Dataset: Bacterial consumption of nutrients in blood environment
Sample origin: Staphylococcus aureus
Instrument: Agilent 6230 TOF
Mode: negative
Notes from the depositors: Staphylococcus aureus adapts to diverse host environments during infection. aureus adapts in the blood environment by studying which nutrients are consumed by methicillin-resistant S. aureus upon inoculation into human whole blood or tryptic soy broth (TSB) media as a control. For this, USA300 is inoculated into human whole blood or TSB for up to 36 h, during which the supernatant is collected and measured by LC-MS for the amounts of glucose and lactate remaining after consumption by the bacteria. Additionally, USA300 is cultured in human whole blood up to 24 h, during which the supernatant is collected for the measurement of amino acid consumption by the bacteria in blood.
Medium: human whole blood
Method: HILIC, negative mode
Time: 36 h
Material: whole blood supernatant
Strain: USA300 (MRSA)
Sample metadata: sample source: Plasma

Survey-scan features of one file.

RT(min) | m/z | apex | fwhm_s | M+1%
3.49 | 460.328 | 8.2e3 | 60 | -
3.49 | 551.364 | 8.1e3 | 96 | -
3.49 | 372.120 | 6.7e3 | 16 | -
3.51 | 154.926 | 2.7e4 | 90 | -
3.51 | 439.228 | 1.0e4 | 9 | -
3.51 | 633.326 | 1.0e4 | 34 | -
3.51 | 179.052 | 9.6e3 | 70 | -
3.51 | 70.946 | 8.0e3 | 85 | -
3.51 | 97.967 | 7.0e3 | 42 | -
3.52 | 105.959 | 1.6e4 | 191 | -
3.52 | 290.907 | 1.4e4 | 18 | -
3.52 | 183.026 | 8.8e3 | 10 | -
3.52 | 445.134 | 8.1e3 | 58 | -
3.52 | 362.945 | 7.9e3 | 8 | -
3.52 | 397.138 | 7.1e3 | 9 | -
3.54 | 1015.373 | 9.3e3 | 35 | -
3.54 | 383.139 | 6.5e3 | 25 | -
3.56 | 130.957 | 3.2e4 | 74 | -
3.56 | 251.073 | 7.2e3 | 5 | -
3.56 | 218.966 | 6.9e3 | 6 | -
3.56 | 204.035 | 6.5e3 | 24 | -
3.56 | 644.959 | 6.4e3 | 94 | -
3.57 | 165.020 | 4.0e4 | 94 | -
3.57 | 439.234 | 1.1e4 | 55 | -
3.57 | 175.036 | 8.1e3 | 15 | -
3.59 | 237.078 | 1.2e4 | 14 | -
3.59 | 1021.682 | 1.1e4 | 11 | -
3.59 | 594.964 | 1.0e4 | 142 | -
3.59 | 204.980 | 1.0e4 | 6 | -
3.59 | 369.123 | 7.4e3 | 9 | -
3.59 | 534.257 | 6.8e3 | 18 | -
3.59 | 250.057 | 6.4e3 | 19 | -
3.61 | 157.977 | 1.4e4 | 56 | -
3.61 | 394.846 | 1.4e4 | 46 | -
3.61 | 235.091 | 1.1e4 | 91 | -
3.61 | 183.022 | 9.2e3 | 6 | -
3.61 | 161.041 | 8.7e3 | 91 | -
3.61 | 431.127 | 8.2e3 | 44 | -
3.62 | 1037.996 | 8.2e3 | 16 | -
3.62 | 293.991 | 7.3e3 | 11 | -
3.62 | 455.128 | 6.4e3 | 11 | -
3.64 | 264.933 | 1.2e4 | 10 | -
3.64 | 514.803 | 1.1e4 | 44 | -
3.64 | 436.281 | 1.0e4 | 14 | -
3.66 | 269.129 | 1.3e4 | 106 | -
3.66 | 156.925 | 1.0e4 | 42 | -
3.66 | 100.003 | 1.0e4 | 84 | -
3.67 | 146.030 | 1.4e4 | 73 | -
3.67 | 500.278 | 1.4e4 | 13 | 32
3.67 | 524.328 | 1.2e4 | 88 | -
3.67 | 202.089 | 7.6e3 | 33 | -
3.69 | 225.054 | 1.7e4 | 8 | -
3.69 | 249.964 | 1.5e4 | 35 | -
3.69 | 578.286 | 9.5e3 | 13 | -
3.69 | 598.256 | 8.6e3 | 13 | -
3.69 | 400.908 | 7.7e3 | 29 | -
3.71 | 480.307 | 1.4e4 | 14 | -
3.71 | 147.026 | 1.4e4 | 35 | -
3.71 | 452.806 | 7.8e3 | 38 | -
3.72 | 309.989 | 2.6e4 | 88 | 30
3.72 | 218.960 | 8.0e3 | 22 | -
3.74 | 92.927 | 1.3e4 | 73 | -
3.74 | 293.053 | 1.0e4 | 5 | -
3.74 | 267.116 | 1.0e4 | 49 | -
3.74 | 94.925 | 8.4e3 | 96 | -
3.74 | 601.138 | 8.3e3 | 20 | -
3.76 | 301.071 | 1.2e4 | 46 | -
3.76 | 175.043 | 8.5e3 | 5 | -
3.77 | 539.138 | 1.6e4 | 17 | 33
3.77 | 203.964 | 1.2e4 | 107 | -
3.77 | 738.456 | 9.2e3 | 87 | -
3.77 | 478.294 | 8.9e3 | 12 | -
3.77 | 777.518 | 7.4e3 | 11 | 55
3.77 | 310.991 | 7.1e3 | 17 | -
3.79 | 193.939 | 1.2e4 | 75 | -
3.79 | 173.046 | 1.1e4 | 14 | -
3.79 | 181.946 | 7.3e3 | 34 | -
3.79 | 163.965 | 6.7e3 | 53 | -
3.81 | 220.956 | 1.8e4 | 39 | -
3.81 | 864.530 | 6.7e3 | 14 | -
3.82 | 303.922 | 3.7e4 | 66 | -
3.82 | 284.967 | 2.0e4 | 93 | -
3.82 | 874.558 | 9.3e3 | 17 | 62
3.82 | 242.937 | 8.2e3 | 29 | -
3.82 | 572.121 | 6.9e3 | 9 | -
3.82 | 466.260 | 6.5e3 | 34 | -
3.84 | 762.472 | 3.2e4 | 36 | 67
3.84 | 296.893 | 2.3e4 | 64 | -
3.84 | 215.922 | 1.5e4 | 68 | -
3.84 | 283.965 | 1.1e4 | 12 | -
3.84 | 490.305 | 1.1e4 | 13 | -
3.84 | 305.918 | 7.5e3 | 23 | -
3.84 | 279.915 | 7.1e3 | 13 | -
3.86 | 735.453 | 3.8e4 | 53 | 57
3.86 | 238.928 | 2.2e4 | 10 | -
3.86 | 283.961 | 1.0e4 | 6 | -
3.86 | 400.905 | 8.5e3 | 9 | -
3.86 | 452.277 | 7.7e3 | 11 | -
3.86 | 369.123 | 6.9e3 | 13 | -
3.86 | 243.939 | 6.9e3 | 39 | -
3.87 | 235.957 | 3.6e4 | 34 | -
3.87 | 304.923 | 7.4e3 | 31 | -
3.89 | 350.891 | 8.4e3 | 19 | -
3.89 | 183.020 | 7.6e3 | 11 | -
3.89 | 177.945 | 6.7e3 | 50 | -
3.91 | 321.913 | 2.3e4 | 65 | -
3.91 | 237.082 | 1.4e4 | 12 | -
3.91 | 1038.003 | 9.4e3 | 58 | -
3.91 | 626.546 | 8.4e3 | 73 | -
3.91 | 437.179 | 7.4e3 | 8 | -
3.92 | 278.901 | 3.2e4 | 66 | -
3.92 | 264.975 | 1.6e4 | 30 | -
3.92 | 297.930 | 8.3e3 | 17 | -
3.92 | 224.045 | 8.0e3 | 6 | -
3.92 | 279.911 | 6.6e3 | 20 | -
3.92 | 188.998 | 6.6e3 | 5 | -
3.94 | 178.942 | 3.5e4 | 84 | -
3.94 | 352.905 | 2.6e4 | 13 | -
3.94 | 195.935 | 2.5e4 | 61 | -
3.94 | 164.956 | 1.8e4 | 92 | -
3.94 | 332.074 | 1.7e4 | 12 | -
3.94 | 242.047 | 1.3e4 | 12 | -
3.94 | 355.911 | 1.2e4 | 17 | -
3.94 | 302.923 | 1.2e4 | 61 | -
3.94 | 439.240 | 1.0e4 | 19 | -
3.94 | 876.572 | 8.0e3 | 10 | -
3.96 | 293.912 | 2.6e4 | 27 | -
3.96 | 222.945 | 2.3e4 | 32 | -
3.96 | 305.055 | 1.8e4 | 14 | -
3.96 | 260.911 | 1.6e4 | 62 | -
3.96 | 902.530 | 1.5e4 | 17 | 58
3.96 | 187.860 | 1.3e4 | 44 | -
3.96 | 1022.494 | 1.0e4 | 21 | -
3.96 | 307.053 | 9.2e3 | 15 | -
3.96 | 553.144 | 8.9e3 | 11 | -
3.96 | 201.046 | 8.8e3 | 18 | -
3.96 | 268.904 | 8.4e3 | 32 | -
3.96 | 255.031 | 7.9e3 | 15 | -
3.96 | 225.948 | 7.7e3 | 22 | -
3.96 | 300.916 | 7.6e3 | 13 | -
3.96 | 362.950 | 6.9e3 | 6 | -
3.96 | 397.140 | 6.6e3 | 36 | -
3.97 | 275.929 | 2.0e4 | 7 | -
3.97 | 918.545 | 9.7e3 | 16 | 65
3.97 | 362.945 | 9.0e3 | 24 | -
3.99 | 850.558 | 3.3e4 | 16 | 54
3.99 | 598.515 | 2.4e4 | 70 | -
3.99 | 840.531 | 1.9e4 | 16 | 56
3.99 | 391.101 | 1.8e4 | 20 | -
3.99 | 285.936 | 1.6e4 | 60 | -
3.99 | 204.977 | 1.2e4 | 27 | -
3.99 | 418.116 | 1.1e4 | 19 | -
3.99 | 350.894 | 8.1e3 | 12 | -
3.99 | 201.801 | 7.7e3 | 79 | -
3.99 | 393.100 | 7.2e3 | 19 | -
3.99 | 960.492 | 6.5e3 | 12 | -
3.99 | 401.128 | 6.5e3 | 7 | -
4.01 | 285.040 | 2.3e4 | 19 | -
4.01 | 160.961 | 1.9e4 | 48 | -
4.01 | 391.105 | 1.9e4 | 21 | -
4.01 | 571.496 | 1.9e4 | 74 | 50
4.01 | 220.949 | 1.8e4 | 9 | -
4.01 | 277.906 | 1.7e4 | 62 | -
4.01 | 240.098 | 1.4e4 | 78 | -
4.01 | 973.362 | 9.9e3 | 10 | -
4.01 | 374.884 | 9.4e3 | 46 | -
4.01 | 296.976 | 7.7e3 | 45 | -
4.01 | 242.090 | 7.7e3 | 10 | -
4.02 | 223.950 | 3.9e4 | 68 | -
4.02 | 222.047 | 3.1e4 | 47 | -
4.02 | 258.021 | 3.1e4 | 16 | -
4.02 | 164.835 | 2.7e4 | 49 | -
4.02 | 158.987 | 2.2e4 | 47 | -
4.02 | 1021.656 | 1.1e4 | 7 | -
4.02 | 309.026 | 9.0e3 | 10 | -
4.04 | 198.928 | 3.4e4 | 59 | -
4.04 | 240.937 | 1.8e4 | 59 | -
4.04 | 260.018 | 1.2e4 | 17 | -
4.04 | 920.559 | 9.6e3 | 22 | -
4.04 | 309.033 | 8.7e3 | 7 | -
4.04 | 252.016 | 8.3e3 | 4 | -
4.04 | 257.923 | 8.2e3 | 8 | -
4.04 | 270.053 | 8.1e3 | 22 | -
4.06 | 258.915 | 4.0e4 | 64 | 17
4.06 | 199.804 | 3.1e4 | 81 | -
4.06 | 338.903 | 1.6e4 | 28 | -
4.06 | 270.932 | 1.5e4 | 7 | -
4.06 | 291.925 | 1.5e4 | 9 | -
4.06 | 320.914 | 1.5e4 | 62 | -
4.06 | 904.546 | 1.0e4 | 22 | -
4.06 | 162.968 | 1.0e4 | 39 | -
4.06 | 368.904 | 9.5e3 | 21 | -
4.06 | 337.923 | 8.1e3 | 28 | -
4.06 | 358.883 | 7.0e3 | 17 | -
4.06 | 814.515 | 6.6e3 | 13 | -
4.06 | 371.906 | 6.6e3 | 12 | -
4.07 | 842.541 | 2.2e4 | 19 | -
4.07 | 283.955 | 1.2e4 | 10 | -
4.07 | 280.974 | 1.1e4 | 46 | -
4.07 | 332.080 | 9.0e3 | 10 | -
